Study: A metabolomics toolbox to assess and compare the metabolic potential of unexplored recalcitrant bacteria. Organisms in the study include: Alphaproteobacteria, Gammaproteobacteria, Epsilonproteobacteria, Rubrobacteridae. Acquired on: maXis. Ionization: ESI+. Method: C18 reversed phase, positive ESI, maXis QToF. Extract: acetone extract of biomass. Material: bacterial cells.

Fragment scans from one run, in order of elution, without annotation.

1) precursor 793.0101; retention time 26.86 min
758.516 = 100 | 759.017 = 82 | 759.518 = 38 | 760.022 = 16 | 760.522 = 4

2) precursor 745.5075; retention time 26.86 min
283.264 = 3 | 309.279 = 2 | 745.507 = 100

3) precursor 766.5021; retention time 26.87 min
765.522 = 8 | 766.026 = 11 | 766.503 = 100

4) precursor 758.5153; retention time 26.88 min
309.280 = 7 | 310.283 = 2 | 758.516 = 100

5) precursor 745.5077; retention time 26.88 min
283.262 = 2 | 309.279 = 2 | 745.507 = 100

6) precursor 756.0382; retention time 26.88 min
67.054 = 4 | 69.070 = 5 | 81.070 = 3 | 83.086 = 4 | 95.086 = 4 | 243.120 = 2 | 271.153 = 4 | 309.279 = 100 | 310.283 = 23 | 311.286 = 4 | 393.210 = 3 | 754.000 = 3 | 756.038 = 7

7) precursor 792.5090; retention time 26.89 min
758.515 = 100 | 759.017 = 74 | 759.519 = 42 | 760.021 = 11 | 760.522 = 4

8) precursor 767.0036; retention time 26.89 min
736.500 = 4 | 767.003 = 100

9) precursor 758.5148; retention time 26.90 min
309.279 = 7 | 310.283 = 2 | 756.541 = 1 | 758.515 = 100

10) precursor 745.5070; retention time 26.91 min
283.262 = 4 | 309.278 = 2 | 745.507 = 100

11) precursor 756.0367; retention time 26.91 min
69.070 = 5 | 83.085 = 3 | 95.086 = 4 | 97.101 = 3 | 271.151 = 3 | 309.279 = 100 | 310.283 = 22 | 311.285 = 3 | 753.496 = 3 | 753.996 = 6 | 756.037 = 8

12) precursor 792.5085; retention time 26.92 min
758.514 = 100 | 759.017 = 87 | 759.518 = 39 | 760.019 = 14 | 760.521 = 5

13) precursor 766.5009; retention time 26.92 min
309.279 = 3 | 766.502 = 100

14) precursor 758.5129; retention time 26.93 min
309.279 = 6 | 310.283 = 1 | 756.538 = 1 | 758.515 = 100

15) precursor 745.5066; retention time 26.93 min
283.263 = 3 | 309.279 = 3 | 310.283 = 1 | 745.506 = 100

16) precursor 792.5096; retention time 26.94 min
758.515 = 100 | 759.017 = 85 | 759.519 = 30 | 760.020 = 15

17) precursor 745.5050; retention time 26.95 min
283.263 = 3 | 284.267 = 1 | 309.279 = 2 | 745.507 = 100

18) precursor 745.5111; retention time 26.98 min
283.264 = 2 | 309.278 = 2 | 745.506 = 100

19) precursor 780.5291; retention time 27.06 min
129.987 = 7 | 265.963 = 6 | 309.280 = 4 | 745.503 = 4 | 780.528 = 100

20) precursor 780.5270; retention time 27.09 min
265.963 = 3 | 304.974 = 2 | 309.278 = 4 | 780.528 = 100

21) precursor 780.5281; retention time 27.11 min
129.987 = 1 | 265.962 = 3 | 309.279 = 4 | 310.283 = 1 | 780.528 = 100

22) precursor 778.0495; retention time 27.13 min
265.963 = 15 | 309.278 = 100 | 310.282 = 26 | 778.051 = 28

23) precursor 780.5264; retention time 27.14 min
90.976 = 1 | 129.988 = 2 | 265.962 = 2 | 309.279 = 5 | 310.282 = 1 | 778.546 = 1 | 780.527 = 100

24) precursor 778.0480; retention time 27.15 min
129.988 = 8 | 265.961 = 11 | 304.974 = 8 | 309.278 = 100 | 310.282 = 16 | 778.044 = 14

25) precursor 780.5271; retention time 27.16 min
129.988 = 1 | 265.964 = 1 | 304.975 = 1 | 309.279 = 5 | 310.283 = 1 | 778.051 = 1 | 778.551 = 1 | 780.527 = 100

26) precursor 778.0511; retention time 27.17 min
95.086 = 11 | 129.987 = 11 | 265.962 = 13 | 309.279 = 100 | 310.283 = 25 | 778.048 = 18

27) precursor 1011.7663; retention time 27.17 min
1011.767 = 100

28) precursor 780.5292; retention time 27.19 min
129.987 = 1 | 265.962 = 1 | 309.279 = 5 | 310.282 = 1 | 778.049 = 1 | 780.528 = 100

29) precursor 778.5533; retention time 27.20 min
69.070 = 8 | 129.988 = 7 | 265.964 = 9 | 309.279 = 100 | 310.283 = 25 | 778.553 = 20

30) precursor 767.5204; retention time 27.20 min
226.952 = 4 | 767.521 = 100

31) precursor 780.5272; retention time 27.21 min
129.988 = 1 | 265.962 = 1 | 309.279 = 5 | 310.283 = 1 | 778.551 = 1 | 780.528 = 100

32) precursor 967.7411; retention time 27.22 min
901.586 = 14 | 902.589 = 6 | 967.741 = 100

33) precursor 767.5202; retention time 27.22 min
90.977 = 5 | 309.280 = 3 | 362.926 = 3 | 767.521 = 100

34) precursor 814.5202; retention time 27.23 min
780.527 = 100 | 781.030 = 76 | 781.530 = 48 | 782.032 = 11 | 782.531 = 5

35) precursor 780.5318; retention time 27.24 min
129.988 = 1 | 265.963 = 1 | 304.974 = 1 | 309.279 = 5 | 310.282 = 2 | 778.051 = 1 | 778.553 = 1 | 780.528 = 100

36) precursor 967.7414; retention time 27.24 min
901.584 = 12 | 902.587 = 6 | 967.741 = 100

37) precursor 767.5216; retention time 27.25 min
90.977 = 2 | 226.952 = 3 | 309.280 = 3 | 362.926 = 2 | 767.521 = 100

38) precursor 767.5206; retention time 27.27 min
226.952 = 3 | 283.265 = 2 | 309.279 = 2 | 767.520 = 100

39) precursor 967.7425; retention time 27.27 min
780.526 = 2 | 901.586 = 14 | 902.592 = 5 | 967.742 = 100

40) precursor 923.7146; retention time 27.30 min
923.714 = 100

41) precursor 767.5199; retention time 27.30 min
226.951 = 2 | 283.265 = 2 | 309.280 = 3 | 767.521 = 100

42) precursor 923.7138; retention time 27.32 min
923.714 = 100

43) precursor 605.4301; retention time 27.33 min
85.998 = 5 | 90.977 = 18 | 129.987 = 14 | 226.952 = 26 | 265.963 = 49 | 605.430 = 100

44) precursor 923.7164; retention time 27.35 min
923.716 = 100

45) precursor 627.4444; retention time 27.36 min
90.977 = 2 | 226.951 = 4 | 627.444 = 100

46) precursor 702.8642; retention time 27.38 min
90.977 = 36 | 158.964 = 12 | 226.952 = 100 | 227.955 = 4 | 294.939 = 9 | 362.927 = 21 | 430.915 = 8

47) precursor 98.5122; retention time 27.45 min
55.934 = 9 | 57.934 = 11 | 59.930 = 6 | 68.993 = 7 | 72.937 = 37 | 74.938 = 3 | 77.999 = 38 | 78.999 = 11 | 79.997 = 4 | 81.937 = 18 | 82.997 = 15 | 83.997 = 3 | 86.006 = 5 | 87.004 = 100 | 88.004 = 33 | 89.002 = 11 | 90.948 = 4 | 96.010 = 19 | 97.010 = 21

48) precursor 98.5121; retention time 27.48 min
55.934 = 4 | 57.934 = 4 | 59.930 = 2 | 68.994 = 5 | 72.937 = 30 | 77.999 = 38 | 78.999 = 8 | 81.937 = 15 | 82.996 = 13 | 83.997 = 2 | 86.006 = 7 | 87.004 = 100 | 88.004 = 18 | 89.002 = 5 | 96.009 = 22 | 97.010 = 19

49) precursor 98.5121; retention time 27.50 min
55.934 = 5 | 57.935 = 4 | 68.993 = 4 | 70.942 = 2 | 72.937 = 30 | 77.999 = 32 | 78.999 = 5 | 81.937 = 13 | 82.996 = 13 | 83.996 = 2 | 86.006 = 4 | 87.004 = 100 | 88.004 = 14 | 89.002 = 5 | 90.947 = 3 | 96.009 = 21 | 97.010 = 12

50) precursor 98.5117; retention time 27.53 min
55.934 = 4 | 57.935 = 3 | 68.993 = 6 | 72.937 = 35 | 77.999 = 33 | 78.999 = 2 | 81.938 = 15 | 82.996 = 14 | 86.006 = 6 | 87.004 = 100 | 88.004 = 10 | 89.002 = 4 | 96.009 = 20 | 97.010 = 9

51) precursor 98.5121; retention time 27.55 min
55.934 = 3 | 68.994 = 5 | 72.937 = 30 | 77.999 = 37 | 78.999 = 5 | 81.937 = 14 | 82.996 = 16 | 86.006 = 5 | 87.004 = 100 | 88.004 = 11 | 90.948 = 3 | 96.010 = 22 | 97.000 = 3 | 97.010 = 7
